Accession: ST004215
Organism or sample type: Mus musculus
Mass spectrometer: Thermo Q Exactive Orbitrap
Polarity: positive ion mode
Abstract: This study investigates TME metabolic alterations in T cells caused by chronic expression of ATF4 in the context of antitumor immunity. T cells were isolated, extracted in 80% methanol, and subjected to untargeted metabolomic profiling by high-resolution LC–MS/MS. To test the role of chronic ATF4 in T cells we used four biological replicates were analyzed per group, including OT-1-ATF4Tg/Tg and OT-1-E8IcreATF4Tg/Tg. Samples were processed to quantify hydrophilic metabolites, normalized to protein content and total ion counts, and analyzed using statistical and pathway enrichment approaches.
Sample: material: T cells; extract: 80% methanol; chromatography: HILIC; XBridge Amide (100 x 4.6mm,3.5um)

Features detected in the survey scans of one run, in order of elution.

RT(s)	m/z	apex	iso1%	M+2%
646	646.0428	1.4e5	19	-
646	348.0695	1.3e5	-	-
646	88.0393	1.0e5	-	-
646	133.0649	7.8e4	-	-
646	74.0235	5.5e4	-	-
646	762.1210	3.1e4	-	-
646	96.0636	2.6e4	-	-
646	683.9976	2.5e4	-	-
646	133.0710	2.2e4	-	-
646	175.1187	2.1e4	-	-
646	202.1435	2.0e4	-	-
646	405.2082	1.7e4	-	-
647	87.0552	2.9e5	-	-
647	155.0425	1.9e5	-	-
647	116.0342	1.1e5	-	-
647	134.0575	1.1e5	-	-
647	214.0585	9.9e4	-	-
647	157.0604	6.1e4	-	-
647	168.0765	2.9e4	-	-
647	341.0253	2.7e4	-	-
647	194.9965	2.7e4	-	-
647	217.1543	2.2e4	-	-
647	363.9911	2.1e4	-	-
647	331.0591	2.1e4	-	-
647	216.1222	1.7e4	-	-
647	187.1439	1.7e4	-	-
649	74.0600	4.6e5	-	-
649	177.0244	2.2e5	-	-
649	156.1016	6.9e4	-	-
649	309.0775	5.0e4	-	-
649	347.0329	4.7e4	-	-
649	325.0511	4.3e4	-	-
649	257.1854	4.1e4	-	-
649	363.0069	3.8e4	-	-
649	176.1277	2.0e4	-	-
649	210.9703	1.9e4	-	-
651	192.9983	3.3e5	-	-
651	208.9722	1.0e5	-	-
651	100.0392	1.9e4	-	-
653	238.0446	1.8e5	-	-
653	146.1593	7.4e4	-	-
653	132.0844	6.5e4	-	-
653	257.9323	5.9e4	-	-
653	118.0902	4.7e4	-	-
653	147.1707	3.5e4	-	-
653	133.0427	2.6e4	-	-
653	166.0932	2.3e4	-	-
654	76.0756	3.1e5	-	-
654	254.0185	1.2e5	-	-
654	146.1589	6.7e4	-	-
654	205.0815	6.0e4	-	-
654	276.0004	3.8e4	-	-
654	291.9741	3.0e4	-	-
654	260.0267	2.6e4	-	-
654	188.0915	2.4e4	-	-
654	132.1139	2.4e4	-	-
654	200.1278	2.2e4	-	-
654	103.1229	2.1e4	-	-
654	250.9570	1.9e4	-	-
654	184.1329	1.9e4	-	-
656	198.0523	4.4e4	-	-
656	271.2010	3.7e4	-	-
656	667.0814	3.4e4	-	-
656	200.1754	2.3e4	-	-
656	184.1807	2.0e4	-	-
656	683.9973	1.8e4	-	-
656	231.2176	1.7e4	-	-
658	339.0691	9.2e4	-	-
658	159.0762	9.2e4	-	-
658	132.0610	2.7e4	-	-
658	245.1856	1.7e4	-	-
659	160.1330	3.9e5	9	-
659	245.1127	8.2e4	-	-
659	146.0186	6.6e4	-	-
661	132.0969	2.1e5	-	-
661	191.0659	4.6e4	-	-
661	554.0765	2.8e4	-	-
661	213.1130	2.6e4	-	-
663	96.0443	4.8e4	-	-
663	261.1231	1.8e4	-	-
663	201.1676	1.8e4	-	-
663	312.9471	1.6e4	-	-
665	158.9123	1.9e5	-	-
665	150.1122	9.0e4	-	-
665	361.1821	6.3e4	-	-
665	183.9649	5.4e4	-	-
665	199.9387	3.3e4	-	-
665	80.9478	3.0e4	-	-
665	184.0453	2.1e4	-	-
665	125.0425	1.9e4	-	-
665	290.9651	1.8e4	-	-
665	140.1067	1.6e4	-	-
666	615.1527	2.2e5	21	-
666	104.9922	2.1e5	-	-
666	170.0923	6.3e4	-	-
666	231.1428	6.1e4	-	-
666	180.8942	6.0e4	-	-
666	142.9385	5.5e4	-	-
666	294.8351	5.4e4	-	-
666	132.1192	4.5e4	-	-
666	212.1488	4.3e4	-	-
666	278.8612	4.2e4	-	-
666	198.0874	4.0e4	-	-
666	132.1132	3.8e4	-	-
666	431.3864	3.2e4	-	-
666	431.0719	3.2e4	-	-
666	325.0424	2.9e4	-	-
666	217.1043	2.8e4	-	-
666	183.0612	2.5e4	-	-
666	180.0765	2.5e4	-	-
666	135.0802	2.4e4	-	-
666	164.9203	2.3e4	-	-
666	286.2483	2.3e4	-	-
666	153.1384	2.2e4	-	-
666	210.1001	2.2e4	-	-
666	257.1492	2.1e4	-	-
666	62.9819	2.0e4	-	-
666	152.0816	1.8e4	-	-
666	225.1342	1.6e4	-	-
668	166.0932	2.7e4	-	-
668	139.0975	2.5e4	-	-
668	186.9951	2.1e4	-	-
668	65.0192	1.8e4	-	-
670	132.1076	2.2e5	-	-
670	132.1091	9.4e4	-	-
670	118.0905	5.0e4	-	-
670	128.9536	2.9e4	-	-
670	98.9187	2.1e4	-	-
672	126.1025	3.1e5	7	-
672	69.0448	1.2e5	-	-
672	176.1391	6.5e4	-	-
672	166.0804	3.3e4	-	-
672	183.1238	2.8e4	-	-
673	144.9272	9.7e4	-	-
673	146.1603	9.0e4	-	-
673	113.1073	6.2e4	-	-
673	231.0971	4.0e4	-	-
673	315.0582	3.4e4	-	-
673	302.0629	2.0e4	-	-
673	104.0528	2.0e4	-	-
673	192.1228	1.9e4	-	-
675	188.1754	1.1e5	-	-
675	276.1911	2.6e4	-	-
675	194.1021	2.3e4	-	-
675	168.0929	2.0e4	-	-
675	155.1541	1.7e4	-	-
677	176.8750	4.6e5	-	-
677	129.1386	4.6e5	6	-
677	265.1114	3.6e5	-	-
677	605.0171	2.9e5	17	-
677	132.0967	2.4e5	-	-
677	702.0696	2.3e5	-	-
677	147.1621	1.4e5	-	-
677	405.0084	1.0e5	-	-
677	589.0433	8.5e4	-	-
677	686.0958	8.2e4	-	-
677	349.0535	7.0e4	-	-
677	422.0352	6.7e4	-	-
677	245.2331	6.1e4	-	-
677	118.0818	5.6e4	-	-
677	626.9980	5.3e4	-	-
677	122.0713	3.6e4	-	-
677	215.2228	3.4e4	-	-
677	118.0919	2.7e4	-	-
677	257.2333	2.6e4	-	-
677	152.8880	2.6e4	-	-
677	202.1799	2.5e4	-	-
677	274.0140	2.5e4	-	-
677	152.1432	2.3e4	-	-
677	231.2177	2.1e4	-	-
677	567.0606	2.0e4	-	-
677	123.0998	1.9e4	-	-
678	146.1592	1.1e5	-	-
678	202.9690	9.0e4	-	-
678	163.0266	2.8e4	-	-
678	277.1043	2.2e4	-	-
680	174.8862	4.3e5	-	-
680	203.2228	3.7e5	9	-
680	196.8681	8.6e4	-	-
680	176.8822	5.8e4	-	-
682	212.8419	4.3e5	-	-
682	96.9276	3.7e5	-	-
682	136.9338	1.8e5	-	-
682	335.0730	1.3e5	-	-
682	268.8083	9.9e4	-	-
682	214.8403	7.4e4	-	-
682	213.2071	7.3e4	-	-
682	373.0289	4.8e4	-	-
682	189.0522	3.2e4	-	-
683	156.0419	4.3e5	-	-
683	395.4099	1.2e5	-	-
683	274.1045	9.9e4	-	-
683	266.1146	5.2e4	-	-
683	216.8674	5.0e4	-	-
683	176.8658	5.0e4	-	-
683	266.1513	4.5e4	-	-
683	233.0781	4.4e4	-	-
683	310.8185	4.3e4	-	-
683	340.8293	4.0e4	-	-
683	298.8129	2.9e4	-	-
